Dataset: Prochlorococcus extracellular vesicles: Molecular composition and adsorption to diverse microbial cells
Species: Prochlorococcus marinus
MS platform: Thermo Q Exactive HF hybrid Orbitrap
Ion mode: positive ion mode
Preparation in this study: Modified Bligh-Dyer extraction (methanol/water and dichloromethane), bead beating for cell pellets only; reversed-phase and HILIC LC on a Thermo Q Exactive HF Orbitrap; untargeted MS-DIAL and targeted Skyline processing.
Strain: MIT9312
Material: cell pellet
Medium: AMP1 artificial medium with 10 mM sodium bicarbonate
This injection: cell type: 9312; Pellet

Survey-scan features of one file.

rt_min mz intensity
12.33 115.087 3.7e5
12.33 177.100 2.8e5
12.33 114.055 2.8e5
12.33 353.092 2.5e5
12.33 141.066 2.2e5
12.33 345.126 2.0e5
12.33 387.191 1.3e5
12.33 500.132 8.6e4
12.33 279.049 8.6e4
12.33 255.077 7.2e4
12.33 264.090 7.0e4
12.33 228.207 6.8e4
12.33 641.124 6.7e4
12.34 280.126 4.8e5
12.34 373.168 1.6e5
12.34 277.013 1.5e5
12.34 160.074 1.0e5
12.34 394.106 7.3e4
12.34 260.049 7.0e4
12.34 180.054 6.0e4
12.36 104.107 1.6e5
12.36 336.038 8.0e4
12.36 220.067 7.1e4
12.36 176.139 6.6e4
12.38 297.089 1.6e5
12.38 665.100 1.5e5
12.39 87.092 6.0e5
12.39 202.180 3.5e5
12.39 234.108 7.9e4
12.41 122.097 5.8e4
12.44 112.062 6.0e4
12.46 245.113 2.8e5
12.46 188.093 6.3e4
12.46 146.118 6.2e4
12.46 162.103 5.9e4
12.46 189.113 5.8e4
12.47 267.061 6.9e4
12.47 293.064 5.8e4
12.49 277.053 1.0e5
12.49 173.031 7.7e4
12.50 227.081 2.4e5
12.50 226.047 7.8e4
12.50 108.081 6.5e4
12.50 223.057 5.9e4
12.54 246.080 4.0e5
12.54 128.954 2.0e5
12.54 309.041 8.9e4
12.55 312.041 4.1e5
12.55 251.051 1.1e5
12.58 350.053 9.5e4
12.60 205.082 2.1e5
12.60 148.087 1.8e5
12.60 318.112 1.2e5
12.60 587.453 6.2e4
12.62 276.119 2.0e5
12.62 291.029 1.7e5
12.62 308.064 9.9e4
12.62 391.094 9.0e4
12.63 87.092 5.5e5
12.63 169.046 1.0e5
12.63 152.039 6.9e4
12.63 296.030 5.9e4
12.65 272.295 7.7e4
12.65 232.004 6.9e4
12.66 630.057 1.6e5
12.66 306.129 1.1e5
12.66 357.027 7.6e4
12.66 221.128 7.3e4
12.68 212.981 6.1e4
12.69 608.089 5.1e5
12.69 204.087 2.0e5
12.69 625.116 1.4e5
12.69 277.044 1.1e5
12.69 138.055 1.0e5
12.69 305.145 8.4e4
12.71 181.051 7.9e4
12.71 241.030 7.3e4
12.71 631.060 5.7e4
12.73 534.009 8.7e4
12.73 142.119 8.3e4
12.73 186.076 7.8e4
12.73 97.029 5.7e4
12.74 325.043 6.7e5
12.74 388.039 5.4e5
12.74 231.098 1.5e5
12.74 208.039 1.1e5
12.74 126.077 7.0e4
12.76 342.070 7.1e4
12.77 180.087 1.9e5
12.77 98.080 1.0e5
12.77 410.021 9.4e4
12.77 151.087 8.6e4
12.77 381.109 6.5e4
12.79 153.033 2.1e5
12.79 262.103 1.3e5
12.79 390.036 8.3e4
12.80 152.036 1.8e5
12.80 177.114 8.6e4
12.80 115.060 6.9e4
12.80 125.090 6.5e4
12.84 315.059 2.2e5
12.84 298.088 1.1e5
12.84 462.141 9.4e4
12.85 189.062 1.2e5
12.87 250.094 1.5e5
12.88 298.097 2.2e5
12.88 449.147 7.4e4
12.91 166.082 1.3e5
12.93 292.114 1.4e5
12.93 302.063 6.3e4
12.93 294.060 5.9e4
12.94 314.002 1.5e5
12.94 284.053 8.3e4
12.94 332.065 6.6e4
12.94 126.077 6.5e4
12.96 143.067 9.3e4
12.98 434.187 1.4e5
13.02 84.012 6.3e4
13.04 199.006 1.2e5
13.05 167.068 3.3e5
13.05 161.999 8.6e4
13.05 142.054 7.4e4
13.07 130.159 1.1e5
13.09 227.018 1.9e5
13.09 222.058 1.0e5
13.10 588.144 2.2e5
13.10 193.057 1.5e5
13.10 314.997 1.5e5
13.10 236.953 1.5e5
13.10 610.112 1.3e5
13.10 183.073 9.9e4
13.10 240.998 5.8e4
13.12 241.019 3.5e5
13.12 164.034 8.5e4
13.12 165.030 6.9e4
13.13 97.992 2.2e5
13.13 237.001 9.4e4
13.15 267.976 9.3e4
13.15 186.944 7.1e4
13.16 313.000 5.4e5
13.16 143.048 2.9e5
13.16 231.983 2.2e5
13.16 205.082 2.1e5
13.16 165.064 1.9e5
13.16 233.980 6.6e4
13.18 120.973 1.1e5
13.18 150.051 8.9e4
13.20 140.004 1.0e5
13.20 350.017 7.6e4
13.20 396.970 7.0e4
13.21 125.045 9.8e4
13.21 140.067 9.3e4
13.21 179.997 7.0e4
13.23 232.984 6.1e4
13.24 237.987 6.0e5
13.24 140.021 1.2e5
13.24 221.987 7.0e4
13.26 221.023 5.5e5
13.26 210.097 1.4e5
13.26 263.074 6.1e4
13.27 104.090 6.0e4
13.29 238.951 7.4e4
13.29 200.078 7.1e4
13.29 386.021 6.9e4
13.30 112.051 5.5e5
13.30 387.055 2.2e5
13.30 346.041 8.1e4
13.32 198.010 7.0e5
13.32 127.087 6.9e5
13.32 114.103 6.4e5
13.32 109.076 5.9e5
13.32 130.098 5.3e5
13.32 129.102 5.2e5
13.32 142.098 4.8e5
13.32 154.097 4.6e5
13.32 145.097 4.4e5
13.32 99.092 4.3e5
13.32 131.082 4.1e5
13.32 141.006 4.0e5
13.32 168.113 3.9e5
13.32 117.103 3.4e5
13.32 234.077 3.4e5
13.32 144.113 3.3e5
13.32 211.056 3.1e5
13.32 101.108 2.9e5
13.32 143.082 2.9e5
13.32 156.113 2.9e5
13.32 169.108 2.8e5
13.32 138.103 2.8e5
13.32 99.067 2.7e5
13.32 89.072 2.6e5
13.32 170.092 2.5e5
13.32 157.108 2.5e5
13.32 158.092 2.3e5
13.32 125.108 2.3e5
13.32 155.093 2.3e5
13.32 153.113 2.2e5
13.32 172.108 2.2e5
13.32 184.108 2.2e5
13.32 127.062 2.2e5
13.32 150.103 2.2e5
13.32 146.093 2.1e5
13.32 186.124 2.0e5
13.32 148.106 1.9e5
13.32 170.129 1.8e5
13.32 158.129 1.8e5
13.32 181.108 1.7e5
13.32 183.124 1.7e5
13.32 127.098 1.6e5
13.32 157.097 1.6e5
13.32 102.092 1.5e5
13.32 167.013 1.5e5
13.32 139.123 1.5e5
13.32 209.052 1.5e5
13.32 242.020 1.4e5
13.32 199.119 1.4e5
13.32 113.082 1.3e5
13.32 179.126 1.2e5
13.32 159.113 1.2e5
13.32 169.097 1.2e5
13.32 155.118 1.2e5
13.32 155.129 1.2e5
13.32 171.124 1.1e5
13.32 123.092 1.1e5
13.32 275.091 1.1e5
13.32 239.149 9.5e4
13.32 88.087 9.3e4
13.32 197.103 9.3e4
13.32 171.088 9.3e4
13.32 180.061 9.1e4
13.32 180.113 9.0e4
13.32 91.051 8.8e4
13.32 141.085 8.7e4
13.32 245.186 8.3e4
13.32 147.113 8.0e4
13.32 194.104 7.8e4
13.32 183.088 7.6e4
13.32 153.102 6.6e4
13.32 176.071 6.4e4
13.32 304.162 6.3e4
13.32 154.061 6.1e4
13.32 207.124 6.1e4
13.34 240.022 3.2e5
13.34 367.094 1.9e5
13.34 186.160 7.0e4
13.34 499.952 6.4e4
13.35 270.011 8.3e4
13.35 210.072 7.4e4
13.35 185.026 6.1e4
13.37 237.954 6.4e4
13.38 253.965 1.3e5
13.40 222.024 1.5e5
13.40 498.951 9.1e4
13.40 126.041 8.0e4
13.41 439.995 6.5e4
13.41 500.948 6.4e4
13.43 225.021 6.0e5
13.43 194.059 2.0e5
13.43 223.021 1.6e5
13.43 193.063 1.5e5
13.43 124.038 8.8e4
13.45 324.033 2.2e5
13.45 191.066 9.8e4
13.45 195.974 8.3e4
13.45 303.959 7.5e4
13.45 528.354 7.4e4
13.45 278.064 7.3e4
13.45 126.077 7.0e4
13.45 410.971 6.3e4
13.46 346.015 8.1e4
13.46 338.065 8.0e4
13.48 223.987 1.2e5
13.49 163.033 3.8e5
13.51 238.988 2.5e5
13.51 226.021 1.6e5
13.51 437.997 1.4e5
13.51 365.060 1.3e5
13.51 394.007 9.6e4
13.51 282.014 8.9e4
13.51 365.947 6.0e4
13.52 183.029 6.6e5
13.52 200.042 4.0e5
13.52 122.007 3.6e5
13.52 239.985 2.6e5
13.52 219.989 2.5e5
13.52 109.029 1.6e5
13.52 454.961 9.6e4
13.52 271.008 9.0e4
13.52 276.155 8.8e4
13.52 262.140 7.4e4
13.52 220.990 7.0e4
13.54 201.039 4.4e5
13.54 82.014 3.5e5
13.54 279.001 6.9e4
13.55 124.044 4.9e5
13.55 240.986 8.7e4
13.55 155.982 8.3e4
13.55 295.978 5.8e4
13.57 189.135 9.1e4
13.57 456.959 6.2e4
13.57 143.011 6.0e4
13.60 142.052 2.3e5
13.60 544.118 1.4e5
13.60 352.980 9.1e4
13.60 410.123 7.3e4
13.62 269.010 2.9e5
13.62 663.095 2.8e5
13.62 522.203 8.9e4
13.62 680.122 7.4e4
13.62 438.998 6.8e4
13.64 142.119 7.0e4
13.65 184.075 1.5e5
13.65 138.027 1.3e5
13.65 685.064 8.1e4
13.67 259.092 1.2e5
13.67 284.134 7.1e4
13.68 308.074 1.0e5
13.70 181.048 1.0e5
13.71 500.014 5.7e4
13.73 219.005 6.9e5
13.73 140.995 7.4e4
13.73 394.023 6.1e4
13.74 376.025 1.1e5
13.74 416.005 6.4e4
13.76 255.046 1.2e5
13.76 355.045 1.2e5
13.76 356.040 8.7e4
13.76 163.123 8.5e4
13.76 290.063 7.4e4
13.76 370.021 6.5e4
13.78 207.073 6.9e4
13.78 282.101 6.3e4
13.81 167.061 5.8e4
13.87 354.043 5.8e5
13.87 340.960 8.4e4
13.87 157.028 7.3e4
13.89 157.170 2.2e5
13.89 166.046 1.9e5
13.89 284.967 6.3e4
13.90 427.061 1.0e5
13.92 341.994 6.2e4
13.93 282.970 2.3e5
13.93 287.669 6.3e4
13.95 284.004 4.3e5
13.95 224.979 4.1e5
13.95 348.967 1.8e5
13.95 286.001 1.4e5
13.95 327.994 1.2e5
13.95 299.981 1.1e5
13.95 442.884 7.5e4
13.95 386.047 7.2e4
13.95 226.976 7.1e4
13.95 574.331 6.2e4
13.97 319.114 2.5e5
13.97 452.011 1.9e5
13.97 313.029 1.6e5
13.97 525.979 1.3e5
13.97 266.006 1.3e5
13.97 571.948 9.2e4
13.97 259.255 6.0e4
13.98 292.014 5.9e5
13.98 270.279 1.9e5
13.98 404.987 1.5e5
13.98 255.026 1.3e5
13.98 353.936 1.2e5
13.98 240.108 9.6e4
13.98 223.977 7.6e4
13.98 142.938 7.0e4
13.98 306.030 6.6e4
14.00 237.016 4.5e5
14.00 291.047 3.4e5
14.00 152.057 2.3e5
14.00 303.048 7.7e4
14.01 221.008 4.7e5
14.01 139.039 9.0e4
14.01 247.019 6.7e4
14.03 277.103 5.4e5
14.03 94.546 1.9e5
14.03 712.953 1.4e5
14.03 585.877 1.3e5
14.03 551.873 1.1e5
14.03 219.187 1.0e5
14.03 263.036 8.0e4
14.03 335.964 6.8e4
14.03 628.886 6.2e4
14.04 494.869 7.2e5
14.04 420.901 5.9e5
14.04 294.975 5.9e5
14.04 481.903 5.3e5
14.04 461.928 4.4e5
14.04 407.936 3.8e5
14.04 470.882 3.8e5
14.04 366.909 3.6e5
14.04 596.897 3.5e5
14.04 203.998 3.0e5
14.04 95.044 2.6e5
14.04 711.891 2.6e5
14.04 535.895 2.5e5
14.04 511.895 2.5e5
14.04 584.913 1.9e5
